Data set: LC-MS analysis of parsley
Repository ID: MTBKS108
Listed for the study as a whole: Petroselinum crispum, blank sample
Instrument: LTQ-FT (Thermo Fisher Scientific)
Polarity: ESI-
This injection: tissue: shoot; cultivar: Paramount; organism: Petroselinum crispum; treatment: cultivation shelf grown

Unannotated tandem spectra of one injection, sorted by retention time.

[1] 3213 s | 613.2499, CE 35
  192.9425	754
  235.0911	370
  257.1943	64
  275.2243	999
  337.1038	969
  355.1427	310
  369.2064	139
  507.3747	251
  527.4484	133
  557.3389	561
  565.3770	255
  567.3015	58
  569.3780	402
  595.3051	183

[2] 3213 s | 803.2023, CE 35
  759.2391	999

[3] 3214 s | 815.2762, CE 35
  283.2418	61
  343.1432	148
  507.2279	999
  545.4086	44
  549.3318	617
  563.3014	96
  573.1526	102
  587.3478	120
  591.3148	221
  633.2266	113
  651.3174	129
  770.3210	48
  771.1301	116
  797.5909	57

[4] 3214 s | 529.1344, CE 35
  365.1584	999
  397.3051	79
  485.1807	294

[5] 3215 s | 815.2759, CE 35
  343.1238	125
  489.2512	43
  507.2490	999
  545.3439	50
  549.2990	598
  563.1969	75
  573.3180	54
  587.2466	125
  591.2741	155
  605.4120	47
  633.2967	57
  651.3592	86
  771.2689	95

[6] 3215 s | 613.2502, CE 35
  192.9587	648
  235.1642	218
  275.2335	999
  337.1608	791
  355.2455	181
  369.2986	262
  507.3515	360
  541.3869	96
  551.3782	194
  553.2803	135
  557.3160	509
  565.3251	618
  569.4151	776
  595.2516	259

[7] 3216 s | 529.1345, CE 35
  365.2029	999
  397.2966	77
  485.2962	302

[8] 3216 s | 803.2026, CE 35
  587.3032	64
  605.2270	54
  659.4979	74
  759.2589	485
  760.3599	999

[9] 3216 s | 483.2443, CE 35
  437.3421	999
  438.3876	873

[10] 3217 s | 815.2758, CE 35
  283.2121	41
  343.2454	98
  489.3154	55
  507.2529	999
  549.3065	463
  563.2833	45
  587.2463	93
  591.2184	123
  631.2182	42
  633.2792	56
  651.2642	49
  770.2603	98
  771.2426	94

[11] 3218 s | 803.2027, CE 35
  587.2927	60
  588.2645	46
  659.6376	41
  759.3990	482
  760.2646	999
  785.4556	47

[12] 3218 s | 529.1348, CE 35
  365.1442	999
  397.3300	57
  485.2610	321

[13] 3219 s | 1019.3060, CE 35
  327.0564	307
  437.3614	252
  476.4971	217
  491.5330	188
  545.3076	763
  563.5463	232
  587.4938	182
  749.5125	446
  842.7947	536
  903.9817	191
  937.3615	175
  956.3568	281
  975.7169	999
  1001.6418	283

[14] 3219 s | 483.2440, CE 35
  437.2668	999
  438.2837	680

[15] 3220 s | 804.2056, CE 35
  587.2361	44
  759.2659	339
  760.2706	999

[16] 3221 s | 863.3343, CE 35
  269.2218	408
  317.1844	50
  545.2808	999
  563.2900	433
  593.4355	179
  803.3433	402
  819.4166	49
  845.4260	532

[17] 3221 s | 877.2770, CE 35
  833.2978	999

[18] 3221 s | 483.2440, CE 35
  437.3443	456
  438.3907	999

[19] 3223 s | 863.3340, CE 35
  269.1003	458
  317.1838	70
  545.2558	999
  563.3251	550
  593.4267	176
  803.4208	375
  845.3706	529

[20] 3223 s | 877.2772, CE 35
  832.8022	282
  833.4052	999

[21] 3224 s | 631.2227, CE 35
  213.0885	43
  221.0953	383
  251.1597	101
  385.2049	45
  409.2943	644
  427.1005	121
  469.2191	999
  487.3513	61
  506.1866	70
  569.3057	194
  571.1972	82
  587.3881	101
  609.3761	111
  613.2787	635

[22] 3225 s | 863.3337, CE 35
  269.0501	464
  317.1823	69
  545.1907	999
  563.2114	588
  593.3577	219
  803.4271	445
  819.5078	47
  845.4157	591

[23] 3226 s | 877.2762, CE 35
  831.9777	59
  833.3835	999

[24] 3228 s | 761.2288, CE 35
  269.1455	77
  587.2780	999
  605.2192	341

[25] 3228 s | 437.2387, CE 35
  161.0487	135
  229.0415	52
  305.1886	999

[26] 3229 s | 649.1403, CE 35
  195.1629	241
  354.3329	249
  399.1314	280
  473.3575	382
  491.0988	274
  542.3556	312
  572.1464	508
  587.4389	378
  588.2945	251
  603.2689	233
  605.2936	789
  616.3215	248
  630.3243	999
  631.4985	949

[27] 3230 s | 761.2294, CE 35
  269.1782	59
  587.2266	999
  605.2367	330

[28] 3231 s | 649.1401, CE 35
  315.2773	121
  354.8474	142
  399.3831	141
  425.7618	130
  430.4676	121
  445.7970	202
  473.5286	361
  491.3920	212
  505.7209	130
  517.3182	165
  603.3472	282
  604.2273	162
  630.5486	999
  631.3897	340

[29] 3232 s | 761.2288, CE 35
  269.0835	61
  587.2590	999
  605.2172	360

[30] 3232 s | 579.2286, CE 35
  285.2836	121
  399.3119	140
  435.4058	346
  447.4595	625
  483.1277	218
  491.5026	146
  499.4461	156
  507.1314	163
  519.6841	330
  533.1674	223
  535.2549	999
  537.4178	208
  561.0220	462
  561.6622	219

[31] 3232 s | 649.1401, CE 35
  473.2363	999
  487.1778	140
  488.2128	204
  491.5009	268
  499.6037	183
  505.2688	113
  547.2125	132
  589.5192	151
  605.3729	750
  607.5764	111
  614.2925	112
  618.4349	126
  631.3040	88
  632.2436	91

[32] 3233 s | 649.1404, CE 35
  306.2758	448
  313.1605	449
  403.2139	523
  466.3235	331
  471.1144	789
  473.4856	999
  491.3470	469
  523.6934	667
  586.3956	339
  605.1871	447
  613.2769	618
  616.4250	484
  630.8524	437
  631.6310	429

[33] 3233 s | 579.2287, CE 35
  285.0441	464
  395.1434	226
  435.3172	999
  447.4437	863
  463.3122	254
  477.3362	390
  507.4622	258
  532.8395	599
  533.5121	375
  535.3073	872
  536.2694	242
  543.0098	836
  560.9374	884
  561.5543	300

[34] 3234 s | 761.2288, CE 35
  269.0904	73
  587.2949	999
  588.2769	517
  605.2649	371
  606.2502	200

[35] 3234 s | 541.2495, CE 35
  225.0704	77
  241.0054	127
  333.1180	184
  351.0175	429
  379.3107	531
  457.4359	252
  461.2419	999
  481.3536	106
  496.4157	699
  497.2744	280
  499.0999	157
  523.3878	453
  527.3886	202

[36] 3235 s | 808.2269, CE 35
  537.2280	42
  603.5220	64
  736.7298	56
  759.4215	47
  762.3758	153
  763.2482	91
  764.2861	999
  790.2665	80

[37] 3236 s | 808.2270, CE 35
  763.2559	154
  764.2866	999
  789.5162	66
  790.5250	46

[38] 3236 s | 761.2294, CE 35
  269.1163	82
  587.3062	999
  588.2515	511
  605.2874	362
  606.2681	189

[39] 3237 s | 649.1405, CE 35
  290.3413	956
  403.4254	546
  424.4106	422
  472.3021	348
  473.4646	868
  555.1794	711
  556.5963	659
  571.8282	813
  587.4349	999
  604.4351	658
  606.2562	584
  622.5474	317
  631.3458	893
  632.2641	573

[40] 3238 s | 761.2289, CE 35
  269.1356	84
  587.2947	999
  588.2770	550
  605.2314	339
  606.2523	184

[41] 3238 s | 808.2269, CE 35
  717.9089	98
  759.3354	54
  762.3445	109
  763.2665	425
  764.3589	999
  770.6326	69
  789.4329	70
  790.2025	45

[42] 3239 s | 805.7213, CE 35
  761.2655	999

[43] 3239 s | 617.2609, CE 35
  269.1975	50
  485.2440	41
  557.3663	171
  573.4349	73
  581.3688	49
  599.4040	999

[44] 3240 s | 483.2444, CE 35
  437.2093	999

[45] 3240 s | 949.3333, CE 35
  587.2429	68
  605.2228	45
  889.4362	40
  905.3034	999
  931.3755	53

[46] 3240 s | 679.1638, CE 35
  481.0817	78
  501.5297	123
  502.7184	368
  503.4424	999
  529.8963	83
  603.3132	60
  607.4565	91
  617.6270	164
  619.3545	73
  620.4763	73
  635.3528	477
  646.9865	100
  660.5670	248
  661.4897	460

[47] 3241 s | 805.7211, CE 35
  761.2606	999

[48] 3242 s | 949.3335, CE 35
  587.3855	90
  904.8771	110
  905.5302	999
  931.6415	46

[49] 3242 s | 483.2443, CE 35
  437.2727	999

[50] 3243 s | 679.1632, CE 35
  283.2179	145
  285.1074	140
  417.2374	265
  502.4074	366
  503.4472	999
  563.0846	73
  585.2576	122
  607.4962	197
  617.6174	189
  622.3865	78
  635.3391	931
  646.4443	108
  660.4506	345
  661.3931	236

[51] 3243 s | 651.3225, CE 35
  457.3281	60
  475.4340	999
  589.4447	64
  591.4866	62
  633.5083	147

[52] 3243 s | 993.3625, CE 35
  949.3539	999

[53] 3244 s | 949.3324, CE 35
  587.2971	82
  605.2471	67
  905.3008	999
  931.4274	49

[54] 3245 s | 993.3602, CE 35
  948.7990	104
  949.4120	999

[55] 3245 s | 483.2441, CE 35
  437.2014	999

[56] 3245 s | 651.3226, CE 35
  457.4922	47
  475.3671	999
  591.3768	62
  633.4254	147

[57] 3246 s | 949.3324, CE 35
  587.2427	74
  605.2955	67
  889.4288	45
  905.4212	999
  906.4448	262

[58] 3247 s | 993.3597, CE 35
  948.7932	159
  949.5436	999

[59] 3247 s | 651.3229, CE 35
  457.4068	61
  475.4399	999
  591.5114	53
  633.4377	167

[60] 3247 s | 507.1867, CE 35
  155.1727	123
  163.0342	796
  181.1260	44
  199.1506	999
  223.1643	48
  241.1387	397
  252.9930	128
  255.1216	57
  283.1371	504
  343.1259	773
  461.1465	250
  462.4270	56
  471.1518	389
  489.3847	47

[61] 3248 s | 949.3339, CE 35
  587.1746	51
  905.4066	999
  906.4452	142
  931.4517	41

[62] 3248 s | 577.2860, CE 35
  283.1362	45
  354.7818	45
  373.2057	54
  481.2686	64
  515.1448	44
  531.4194	999
  533.2337	91
  547.3102	47
  558.9739	66

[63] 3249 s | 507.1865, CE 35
  155.1824	162
  163.0380	744
  199.1464	999
  213.2190	53
  223.0808	64
  241.1107	397
  253.0537	129
  255.1044	70
  283.1099	576
  343.1580	892
  344.2824	55
  461.1263	301
  462.3521	68
  471.1257	412

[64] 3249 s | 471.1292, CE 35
  145.0613	49
  163.0635	632
  307.1017	999
  369.1484	737
  424.5186	40
  427.2472	441

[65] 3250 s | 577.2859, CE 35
  313.2204	41
  315.3593	42
  373.1332	161
  515.3494	111
  517.5533	100
  531.4352	999
  533.4225	45
  559.2855	125

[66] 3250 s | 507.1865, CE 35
  163.0320	259
  164.0055	114
  199.0921	221
  200.1433	215
  283.2469	138
  343.1309	123
  344.1502	210
  345.2258	157
  369.1218	113
  377.4034	156
  465.1993	999
  471.1682	819
  473.3416	230
  491.1729	90

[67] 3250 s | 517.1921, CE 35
  306.2959	58
  307.2081	41
  371.2273	999
  498.9279	67

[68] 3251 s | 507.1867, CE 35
  155.0383	148
  163.0842	726
  181.0633	41
  199.0533	999
  223.2082	60
  241.1540	313
  253.1222	104
  283.1303	548
  343.1535	786
  461.3279	140
  471.2017	365

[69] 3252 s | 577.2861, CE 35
  313.3809	56
  373.3084	55
  455.7115	43
  531.3807	999
  533.2698	76
  559.4160	87

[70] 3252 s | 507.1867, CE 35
  163.0091	321
  164.0452	107
  164.9576	108
  199.0739	243
  200.1738	133
  201.1611	112
  283.2203	102
  284.0517	162
  344.1626	244
  345.2277	150
  377.3474	130
  463.2497	145
  465.0692	999
  471.2111	618

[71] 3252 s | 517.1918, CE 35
  205.0680	58
  353.1978	49
  371.2368	999
  373.2740	54
  446.0035	41
  499.3605	117
  502.2869	82

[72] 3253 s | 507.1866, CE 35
  163.0659	335
  164.0163	245
  199.0926	430
  200.1213	260
  201.1353	156
  241.9407	132
  284.0359	165
  343.3478	186
  344.2972	278
  345.2714	174
  462.9985	152
  465.1779	999
  471.1206	655
  490.7454	150

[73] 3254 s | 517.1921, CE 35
  371.2928	999
  473.1353	102

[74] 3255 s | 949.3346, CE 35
  587.3245	80
  605.2746	74
  905.3818	455
  906.4624	999
  931.2368	50

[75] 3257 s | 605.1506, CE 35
  269.0513	999
  311.1820	48
  443.3059	51
  473.2877	310
  545.2589	288
  563.2219	644

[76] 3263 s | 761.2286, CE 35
  269.0743	238
  545.2961	51
  587.2886	868
  605.2335	198
  701.3588	361
  719.3150	999

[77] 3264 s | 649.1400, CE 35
  355.1400	89
  428.4739	79
  445.1708	68
  472.5554	81
  473.3618	999
  491.3798	202
  520.3771	174
  587.5610	94
  596.9684	204
  604.1777	99
  605.3874	481
  613.5192	133
  619.4340	72
  631.4195	244

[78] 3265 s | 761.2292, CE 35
  269.1689	214
  545.2619	45
  563.3109	41
  587.2645	792
  605.2437	167
  701.2708	419
  719.3075	999

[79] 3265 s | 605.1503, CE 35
  269.0708	999
  311.0694	51
  443.2341	47
  473.2053	335
  545.2034	304
  563.3066	555

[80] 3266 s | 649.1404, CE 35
  313.3087	62
  334.3044	59
  473.3812	999
  523.2960	60
  553.4171	71
  587.1464	103
  588.3312	84
  589.3335	64
  604.4077	74
  605.4245	155
  617.3676	130
  627.0343	95
  630.2735	124
  631.2563	420

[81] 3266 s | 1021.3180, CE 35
  508.5631	288
  623.2610	999
  674.7420	528
  692.4362	366
  714.1031	242
  848.8633	213
  887.4631	284
  892.5851	350
  905.9646	587
  923.5665	701
  961.3757	420
  977.7538	551
  988.2361	590
  991.2610	555

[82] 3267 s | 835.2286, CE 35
  791.2060	999

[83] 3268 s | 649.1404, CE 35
  256.2568	53
  327.3506	67
  473.3748	999
  474.3022	240
  487.5089	140
  492.4846	97
  587.4642	102
  589.0203	41
  605.5433	105
  606.5277	63
  631.3474	212
  632.5973	159

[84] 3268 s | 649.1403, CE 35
  473.4651	999
  491.3188	90
  587.4112	94
  605.5198	65
  631.4760	173

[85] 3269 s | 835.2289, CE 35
  791.2316	999

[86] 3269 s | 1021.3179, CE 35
  387.2818	311
  475.3917	749
  481.2014	253
  532.1951	257
  545.5232	393
  606.3341	509
  845.7207	823
  935.4077	271
  959.5177	999
  973.2678	396
  977.4745	358
  986.7947	790
  990.4574	423
  1003.6863	515

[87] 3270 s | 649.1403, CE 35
  473.4006	999
  474.4514	157
  532.2580	56
  573.3276	52
  587.5360	42
  600.6090	64
  605.4522	114
  606.4410	58
  627.4511	49
  631.3375	183
  632.1898	97

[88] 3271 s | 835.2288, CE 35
  791.2701	999

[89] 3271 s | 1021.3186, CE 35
  476.1725	217
  587.1582	125
  671.4097	187
  738.5338	303
  820.6483	180
  825.2159	508
  845.3607	999
  868.0336	168
  945.5693	574
  976.4838	180
  977.4487	284
  989.4739	348
  1003.2455	486
  1003.9420	311

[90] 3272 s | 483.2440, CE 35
  437.2945	307
  438.2737	999

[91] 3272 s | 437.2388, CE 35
  160.9810	101
  305.1754	999
